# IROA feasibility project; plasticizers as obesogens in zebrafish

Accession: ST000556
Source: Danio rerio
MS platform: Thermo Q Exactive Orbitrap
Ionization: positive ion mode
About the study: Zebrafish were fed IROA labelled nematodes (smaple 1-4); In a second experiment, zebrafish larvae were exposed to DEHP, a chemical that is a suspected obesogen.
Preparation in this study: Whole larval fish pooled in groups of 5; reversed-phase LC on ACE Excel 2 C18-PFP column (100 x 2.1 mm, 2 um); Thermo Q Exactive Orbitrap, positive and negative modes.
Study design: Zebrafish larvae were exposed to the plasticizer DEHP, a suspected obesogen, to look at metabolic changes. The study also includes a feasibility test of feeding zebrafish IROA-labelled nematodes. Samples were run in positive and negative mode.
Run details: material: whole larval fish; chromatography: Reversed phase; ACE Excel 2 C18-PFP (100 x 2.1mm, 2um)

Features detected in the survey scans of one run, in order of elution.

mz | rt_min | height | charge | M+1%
155.513 | 0.59 | 6.0e4 | - | -
145.491 | 0.59 | 4.5e4 | - | -
109.042 | 0.59 | 3.7e4 | - | -
118.984 | 0.59 | 2.7e5 | 1 | 12
177.957 | 0.59 | 2.4e5 | - | -
171.959 | 0.59 | 2.3e5 | - | -
142.035 | 0.59 | 2.2e5 | - | -
147.516 | 0.59 | 2.0e5 | - | -
72.009 | 0.59 | 1.8e5 | - | -
86.026 | 0.59 | 1.5e5 | - | -
104.523 | 0.59 | 1.2e5 | - | -
107.960 | 0.59 | 1.0e5 | - | -
70.980 | 0.59 | 9.7e4 | - | -
141.006 | 0.59 | 9.5e4 | - | -
182.902 | 0.59 | 8.9e4 | - | -
146.980 | 0.59 | 8.6e4 | - | -
163.003 | 0.59 | 8.1e4 | - | -
170.030 | 0.59 | 7.8e4 | - | -
130.492 | 0.59 | 7.6e4 | - | -
281.943 | 0.59 | 7.1e4 | - | -
80.988 | 0.59 | 7.1e4 | - | -
187.056 | 0.59 | 7.1e4 | - | -
346.907 | 0.59 | 6.6e4 | - | -
71.011 | 0.59 | 6.5e4 | - | -
195.926 | 0.59 | 6.4e4 | - | -
273.955 | 0.60 | 1.6e5 | - | -
79.516 | 0.60 | 1.4e5 | - | -
135.000 | 0.60 | 1.3e5 | - | -
126.998 | 0.60 | 1.2e5 | - | -
170.040 | 0.60 | 1.2e5 | - | -
181.988 | 0.60 | 1.0e5 | - | -
146.974 | 0.60 | 8.6e4 | - | -
102.532 | 0.60 | 6.7e4 | - | -
198.962 | 0.60 | 6.6e4 | - | -
116.966 | 0.60 | 6.4e4 | - | -
118.484 | 0.60 | 5.5e4 | - | -
256.894 | 0.60 | 5.5e4 | - | -
98.035 | 0.60 | 5.0e4 | - | -
119.001 | 0.60 | 1.4e5 | - | -
195.968 | 0.60 | 1.4e5 | - | -
122.476 | 0.60 | 1.3e5 | - | -
136.931 | 0.60 | 8.8e4 | - | -
80.020 | 0.60 | 7.0e4 | - | -
139.497 | 0.60 | 6.0e4 | - | -
158.972 | 0.60 | 5.5e4 | - | -
274.949 | 0.60 | 5.2e4 | - | -
124.988 | 0.60 | 4.6e4 | - | -
100.533 | 0.60 | 7.6e4 | - | -
154.941 | 0.60 | 7.2e4 | - | -
72.028 | 0.60 | 5.4e4 | - | -
200.996 | 0.60 | 4.2e4 | - | -
198.928 | 0.61 | 5.3e4 | - | -
120.077 | 0.61 | 4.8e4 | - | -
223.963 | 0.61 | 4.0e4 | - | -
196.927 | 0.61 | 4.0e4 | - | -
157.973 | 0.62 | 5.6e4 | - | -
126.972 | 0.62 | 3.6e4 | - | -
158.997 | 0.62 | 7.1e4 | - | -
201.992 | 0.62 | 1.8e5 | - | -
115.086 | 0.62 | 1.5e5 | - | -
148.110 | 0.62 | 7.4e4 | - | -
124.015 | 0.62 | 3.9e4 | - | -
84.081 | 0.63 | 1.3e5 | - | -
129.102 | 0.63 | 8.5e4 | - | -
231.065 | 0.63 | 7.8e4 | - | -
173.997 | 0.63 | 6.2e4 | - | -
124.037 | 0.63 | 6.2e4 | - | -
282.905 | 0.63 | 4.5e4 | - | -
117.576 | 0.63 | 4.2e4 | - | -
253.047 | 0.63 | 4.0e4 | - | -
204.957 | 0.63 | 1.1e5 | 1 | 17
272.944 | 0.63 | 7.4e4 | - | -
193.974 | 0.63 | 5.7e4 | - | -
96.042 | 0.63 | 4.5e4 | - | -
170.957 | 0.64 | 2.0e5 | - | -
155.079 | 0.64 | 1.5e5 | - | -
177.061 | 0.64 | 1.3e5 | - | -
424.895 | 0.64 | 1.2e5 | - | -
80.948 | 0.64 | 9.4e4 | - | -
492.884 | 0.64 | 7.9e4 | - | -
327.051 | 0.64 | 2.3e5 | 1 | 10
259.064 | 0.64 | 1.9e5 | 1 | 8
134.966 | 0.64 | 1.9e5 | - | -
356.908 | 0.64 | 1.9e5 | - | -
207.051 | 0.64 | 1.3e5 | 1 | 13
838.834 | 0.64 | 8.6e4 | - | -
105.042 | 0.64 | 7.0e4 | - | -
395.037 | 0.64 | 6.4e4 | - | -
463.025 | 0.64 | 6.0e4 | - | -
224.936 | 0.64 | 5.7e4 | - | -
531.014 | 0.64 | 5.6e4 | - | -
218.919 | 0.64 | 5.0e4 | - | -
196.961 | 0.64 | 4.9e4 | - | -
275.037 | 0.64 | 4.5e4 | - | -
560.873 | 0.64 | 4.2e4 | - | -
628.860 | 0.64 | 4.0e4 | - | -
352.897 | 0.64 | 3.7e4 | - | -
194.946 | 0.64 | 3.7e4 | - | -
566.887 | 0.65 | 3.0e5 | 1 | 10
394.873 | 0.65 | 2.6e5 | - | -
514.876 | 0.65 | 2.2e5 | 1 | 8
304.895 | 0.65 | 2.1e5 | - | -
462.860 | 0.65 | 2.0e5 | - | -
156.948 | 0.65 | 1.9e5 | - | -
702.861 | 0.65 | 1.9e5 | - | -
582.861 | 0.65 | 1.8e5 | 1 | 12
216.922 | 0.65 | 1.7e5 | - | -
634.878 | 0.65 | 1.6e5 | - | -
650.848 | 0.65 | 1.4e5 | - | -
718.838 | 0.65 | 1.3e5 | - | -
770.851 | 0.65 | 1.2e5 | - | -
786.828 | 0.65 | 9.1e4 | - | -
372.883 | 0.65 | 8.9e4 | - | -
232.896 | 0.65 | 8.3e4 | - | -
440.870 | 0.65 | 8.0e4 | - | -
343.024 | 0.65 | 7.2e4 | - | -
172.922 | 0.65 | 7.0e4 | - | -
160.968 | 0.65 | 6.8e4 | - | -
185.068 | 0.65 | 6.5e4 | - | -
118.972 | 0.65 | 6.3e4 | - | -
854.807 | 0.65 | 5.3e4 | - | -
121.037 | 0.65 | 4.7e4 | - | -
396.871 | 0.65 | 4.5e4 | - | -
210.977 | 0.65 | 4.4e4 | - | -
906.825 | 0.65 | 3.9e4 | - | -
464.859 | 0.65 | 3.8e4 | - | -
802.800 | 0.65 | 3.8e4 | - | -
198.957 | 0.65 | 3.7e4 | - | -
328.884 | 0.65 | 3.6e4 | - | -
326.885 | 0.65 | 2.1e5 | - | -
274.873 | 0.65 | 1.4e5 | - | -
236.906 | 0.65 | 1.3e5 | - | -
79.990 | 0.65 | 8.6e4 | - | -
530.846 | 0.65 | 8.1e4 | - | -
598.838 | 0.65 | 6.1e4 | - | -
192.910 | 0.65 | 5.9e4 | - | -
98.000 | 0.65 | 5.4e4 | - | -
666.821 | 0.65 | 5.4e4 | - | -
193.131 | 0.65 | 5.2e4 | - | -
734.813 | 0.65 | 4.9e4 | - | -
410.848 | 0.65 | 4.0e4 | - | -
478.834 | 0.65 | 3.6e4 | - | -
320.868 | 0.65 | 5.3e4 | - | -
150.940 | 0.65 | 4.8e4 | - | -
96.922 | 0.65 | 4.4e4 | - | -
508.857 | 0.65 | 4.0e4 | - | -
200.041 | 0.66 | 3.1e5 | 1 | 6
216.014 | 0.66 | 1.1e5 | - | -
268.027 | 0.66 | 7.1e4 | - | -
336.013 | 0.66 | 5.8e4 | - | -
232.908 | 0.66 | 5.4e4 | - | -
170.032 | 0.66 | 4.7e4 | - | -
164.920 | 0.66 | 2.1e5 | - | -
120.003 | 0.66 | 1.3e5 | - | -
180.894 | 0.66 | 1.0e5 | - | -
194.033 | 0.66 | 9.2e4 | - | -
168.076 | 0.66 | 5.1e4 | - | -
255.978 | 0.66 | 4.0e4 | - | -
150.014 | 0.67 | 2.4e5 | - | -
277.077 | 0.67 | 1.8e5 | - | -
219.082 | 0.67 | 1.4e5 | - | -
164.930 | 0.67 | 1.4e5 | - | -
224.057 | 0.67 | 1.2e5 | - | -
235.057 | 0.67 | 1.1e5 | - | -
180.903 | 0.67 | 7.6e4 | - | -
231.072 | 0.67 | 7.2e4 | - | -
124.584 | 0.67 | 7.2e4 | - | -
239.069 | 0.67 | 6.8e4 | - | -
115.579 | 0.67 | 5.1e4 | - | -
218.936 | 0.67 | 5.0e4 | - | -
165.987 | 0.67 | 4.9e4 | - | -
219.026 | 0.67 | 3.9e4 | - | -
274.931 | 0.67 | 1.7e5 | - | -
196.954 | 0.67 | 1.6e5 | - | -
158.922 | 0.67 | 8.5e4 | - | -
164.008 | 0.67 | 6.1e4 | - | -
352.908 | 0.67 | 3.6e4 | - | -
91.027 | 0.68 | 2.3e5 | - | -
206.082 | 0.68 | 1.7e5 | - | -
136.482 | 0.68 | 1.2e5 | - | -
133.544 | 0.68 | 1.1e5 | - | -
129.576 | 0.68 | 9.4e4 | - | -
395.190 | 0.68 | 9.1e4 | 1 | 20
150.535 | 0.68 | 8.8e4 | - | -
143.051 | 0.68 | 7.4e4 | - | -
147.989 | 0.68 | 6.9e4 | - | -
175.470 | 0.68 | 6.7e4 | - | -
287.032 | 0.68 | 6.6e4 | - | -
152.057 | 0.68 | 6.5e4 | - | -
283.018 | 0.68 | 4.3e4 | - | -
153.555 | 0.68 | 4.0e4 | - | -
134.561 | 0.68 | 3.8e4 | - | -
172.952 | 0.68 | 3.8e4 | - | -
142.026 | 0.68 | 2.9e5 | - | -
119.001 | 0.68 | 2.4e5 | - | -
163.063 | 0.68 | 2.4e5 | 2 | 10
271.059 | 0.68 | 2.1e5 | 1 | 8
145.487 | 0.68 | 1.9e5 | - | -
171.025 | 0.68 | 1.3e5 | - | -
182.533 | 0.68 | 1.0e5 | - | -
